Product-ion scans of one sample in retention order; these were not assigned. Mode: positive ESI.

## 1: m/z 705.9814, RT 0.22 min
| m/z | rel. int. |
|---|---|
| 423.0786 | 48 |
| 525.1222 | 23 |
| 543.1313 | 999 |
| 544.1356 | 199 |
| 545.1337 | 129 |
| 546.1358 | 23 |

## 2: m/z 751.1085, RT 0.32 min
| m/z | rel. int. |
|---|---|
| 84.0820 | 28 |
| 130.0863 | 999 |
| 131.0896 | 71 |
| 152.0679 | 53 |
| 365.1057 | 123 |
| 622.0288 | 672 |
| 623.0316 | 97 |

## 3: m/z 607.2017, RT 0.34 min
| m/z | rel. int. |
|---|---|
| 119.0161 | 407 |
| 120.0197 | 28 |
| 130.0499 | 85 |
| 136.0427 | 372 |
| 137.0450 | 27 |
| 202.0537 | 61 |
| 248.0587 | 90 |
| 265.0850 | 999 |
| 266.0874 | 132 |
| 267.0833 | 51 |

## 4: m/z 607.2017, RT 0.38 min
| m/z | rel. int. |
|---|---|
| 119.0165 | 392 |
| 120.0184 | 23 |
| 130.0498 | 85 |
| 136.0429 | 355 |
| 137.0466 | 29 |
| 202.0528 | 60 |
| 248.0575 | 83 |
| 265.0851 | 999 |
| 266.0866 | 107 |
| 267.0825 | 28 |

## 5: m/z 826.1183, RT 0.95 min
| m/z | rel. int. |
|---|---|
| 188.0707 | 255 |
| 189.0751 | 36 |
| 205.0959 | 157 |
| 206.0998 | 29 |
| 622.0292 | 999 |
| 623.0321 | 147 |
| 624.0335 | 26 |

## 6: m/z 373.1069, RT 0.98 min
| m/z | rel. int. |
|---|---|
| 119.0129 | 89 |
| 126.0552 | 201 |
| 130.0482 | 106 |
| 164.0714 | 226 |
| 192.0646 | 713 |
| 220.0598 | 166 |
| 238.0697 | 999 |
| 239.0745 | 159 |
| 256.0816 | 239 |
| 373.1055 | 225 |

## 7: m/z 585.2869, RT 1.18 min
| m/z | rel. int. |
|---|---|
| 86.0974 | 32 |
| 130.0497 | 25 |
| 132.1023 | 450 |
| 133.1054 | 26 |
| 198.1119 | 94 |
| 244.1184 | 141 |
| 261.1441 | 999 |
| 262.1464 | 97 |
| 558.0157 | 28 |

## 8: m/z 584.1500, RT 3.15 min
| m/z | rel. int. |
|---|---|
| 127.0379 | 228 |
| 149.0213 | 98 |
| 185.0407 | 123 |
| 329.0890 | 263 |
| 399.1269 | 153 |
| 443.1160 | 146 |
| 461.1269 | 999 |
| 501.0930 | 109 |
| 527.1412 | 110 |
| 558.0161 | 144 |

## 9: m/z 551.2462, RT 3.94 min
| m/z | rel. int. |
|---|---|
| 303.0524 | 119 |
| 389.1941 | 111 |
| 551.2472 | 999 |

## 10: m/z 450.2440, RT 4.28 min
| m/z | rel. int. |
|---|---|
| 133.0881 | 47 |
| 177.1133 | 73 |
| 240.1168 | 62 |
| 251.0778 | 58 |
| 447.2342 | 198 |
| 447.7327 | 241 |
| 450.2439 | 999 |

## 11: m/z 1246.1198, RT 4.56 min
| m/z | rel. int. |
|---|---|
| 133.0496 | 164 |
| 145.0497 | 136 |
| 163.0596 | 273 |
| 295.1040 | 229 |
| 405.3529 | 219 |
| 423.3621 | 999 |
| 424.3670 | 291 |
| 441.3733 | 407 |
| 442.3787 | 124 |
| 599.3967 | 189 |

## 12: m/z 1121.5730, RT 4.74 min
| m/z | rel. int. |
|---|---|
| 145.0488 | 106 |
| 163.0600 | 219 |
| 177.1621 | 73 |
| 203.1774 | 73 |
| 217.1969 | 113 |
| 405.3509 | 161 |
| 423.3639 | 999 |
| 424.3655 | 309 |
| 441.3690 | 134 |
| 599.3945 | 116 |

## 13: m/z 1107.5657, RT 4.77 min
| m/z | rel. int. |
|---|---|
| 163.0604 | 278 |
| 339.0902 | 117 |
| 381.3158 | 265 |
| 421.3457 | 455 |
| 422.3518 | 174 |
| 423.3610 | 428 |
| 424.3658 | 118 |
| 439.3576 | 999 |
| 440.3597 | 317 |
| 457.3670 | 128 |

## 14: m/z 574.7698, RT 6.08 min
| m/z | rel. int. |
|---|---|
| 127.0387 | 239 |
| 203.1778 | 92 |
| 261.0292 | 113 |
| 279.0390 | 386 |
| 425.0960 | 288 |
| 481.0874 | 999 |
| 482.0903 | 173 |
| 563.2618 | 429 |
| 563.7618 | 259 |
| 564.2661 | 111 |

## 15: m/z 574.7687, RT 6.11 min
| m/z | rel. int. |
|---|---|
| 127.0383 | 266 |
| 261.0281 | 96 |
| 279.0376 | 384 |
| 335.0280 | 104 |
| 425.0980 | 290 |
| 481.0865 | 999 |
| 482.0895 | 181 |
| 563.2585 | 370 |
| 563.7641 | 267 |
| 564.2642 | 87 |

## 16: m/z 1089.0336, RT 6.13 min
| m/z | rel. int. |
|---|---|
| 127.0407 | 109 |
| 145.0487 | 433 |
| 163.0606 | 104 |
| 217.1950 | 69 |
| 405.3506 | 228 |
| 406.3548 | 131 |
| 423.3622 | 999 |
| 424.3648 | 280 |
| 507.1310 | 172 |
| 567.4042 | 105 |

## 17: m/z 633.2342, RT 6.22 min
| m/z | rel. int. |
|---|---|
| 298.9802 | 123 |
| 316.9918 | 153 |
| 317.1789 | 130 |
| 335.1885 | 173 |
| 453.1668 | 120 |
| 471.1816 | 999 |
| 472.1859 | 245 |
| 473.1861 | 69 |
| 489.1922 | 118 |
| 633.2360 | 336 |

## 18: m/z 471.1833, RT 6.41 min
| m/z | rel. int. |
|---|---|
| 104.1082 | 201 |
| 124.9991 | 99 |
| 184.0734 | 999 |
| 185.0738 | 90 |
| 272.0606 | 80 |
| 285.2418 | 67 |
| 304.2603 | 74 |
| 335.2587 | 512 |
| 468.3068 | 225 |
| 469.3131 | 73 |

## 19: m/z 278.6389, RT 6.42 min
| m/z | rel. int. |
|---|---|
| 86.0984 | 182 |
| 104.1071 | 231 |
| 124.9998 | 872 |
| 154.9419 | 156 |
| 180.9576 | 179 |
| 181.0276 | 223 |
| 184.0729 | 999 |
| 198.9675 | 248 |
| 216.9770 | 224 |
| 240.0998 | 354 |

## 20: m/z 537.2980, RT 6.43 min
| m/z | rel. int. |
|---|---|
| 104.1075 | 171 |
| 146.9816 | 999 |
| 184.0740 | 210 |
| 240.0990 | 254 |
| 335.2588 | 865 |
| 336.2609 | 133 |
| 370.1723 | 109 |
| 471.1831 | 139 |
| 481.2329 | 519 |
| 537.2940 | 131 |

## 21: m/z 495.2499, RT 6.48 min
| m/z | rel. int. |
|---|---|
| 184.0732 | 945 |
| 317.1766 | 63 |
| 335.1883 | 115 |
| 335.2588 | 212 |
| 437.2057 | 63 |
| 453.1701 | 144 |
| 455.2164 | 439 |
| 456.2198 | 74 |
| 471.1812 | 999 |
| 472.1864 | 227 |

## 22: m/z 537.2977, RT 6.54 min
| m/z | rel. int. |
|---|---|
| 104.1076 | 550 |
| 146.9814 | 192 |
| 184.0732 | 108 |
| 335.1878 | 132 |
| 335.2575 | 161 |
| 471.1821 | 162 |
| 481.2328 | 999 |
| 482.2364 | 159 |
| 500.3135 | 184 |
| 537.2980 | 121 |

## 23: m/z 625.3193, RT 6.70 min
| m/z | rel. int. |
|---|---|
| 393.9699 | 34 |
| 455.9857 | 22 |
| 475.9927 | 24 |
| 477.9890 | 50 |
| 540.0057 | 113 |
| 558.0161 | 40 |
| 622.0284 | 999 |
| 623.0317 | 269 |
| 625.3198 | 31 |

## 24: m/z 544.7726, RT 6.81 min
| m/z | rel. int. |
|---|---|
| 86.0975 | 27 |
| 104.1074 | 202 |
| 146.9818 | 177 |
| 337.2740 | 116 |
| 338.2786 | 33 |
| 439.2206 | 28 |
| 483.2485 | 999 |
| 484.2518 | 301 |
| 485.2540 | 51 |
| 542.3220 | 176 |

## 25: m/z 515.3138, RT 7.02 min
| m/z | rel. int. |
|---|---|
| 104.1073 | 423 |
| 146.9818 | 151 |
| 184.0736 | 67 |
| 313.2740 | 237 |
| 459.2482 | 999 |
| 460.2520 | 155 |
| 478.3289 | 149 |
| 479.3328 | 44 |
| 485.7775 | 67 |
| 515.3140 | 82 |

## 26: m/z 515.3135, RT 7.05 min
| m/z | rel. int. |
|---|---|
| 86.0979 | 54 |
| 104.1076 | 559 |
| 146.9816 | 154 |
| 184.0727 | 88 |
| 313.2738 | 300 |
| 459.2478 | 999 |
| 460.2509 | 150 |
| 478.3298 | 174 |
| 485.7777 | 52 |
| 515.3104 | 101 |

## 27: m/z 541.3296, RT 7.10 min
| m/z | rel. int. |
|---|---|
| 86.0975 | 149 |
| 104.1069 | 101 |
| 146.9816 | 904 |
| 184.0721 | 128 |
| 240.0978 | 184 |
| 339.2898 | 999 |
| 340.2912 | 162 |
| 485.2623 | 763 |
| 486.2649 | 198 |
| 541.3280 | 129 |

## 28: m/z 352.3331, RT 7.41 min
| m/z | rel. int. |
|---|---|
| 111.0778 | 106 |
| 292.2965 | 186 |
| 293.2994 | 94 |
| 335.3055 | 168 |
| 336.3122 | 77 |
| 352.3325 | 999 |

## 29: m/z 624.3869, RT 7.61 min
| m/z | rel. int. |
|---|---|
| 477.9876 | 37 |
| 540.0054 | 101 |
| 558.0170 | 34 |
| 622.0284 | 999 |

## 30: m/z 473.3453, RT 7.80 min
| m/z | rel. int. |
|---|---|
| 130.0881 | 37 |
| 184.0718 | 127 |
| 228.9761 | 33 |
| 473.3443 | 999 |

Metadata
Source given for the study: food metagenome
MS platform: maXis
Method: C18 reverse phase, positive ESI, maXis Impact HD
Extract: ethanol-water
Material: food
Dataset: GFOP - Food - Plate1-26;28
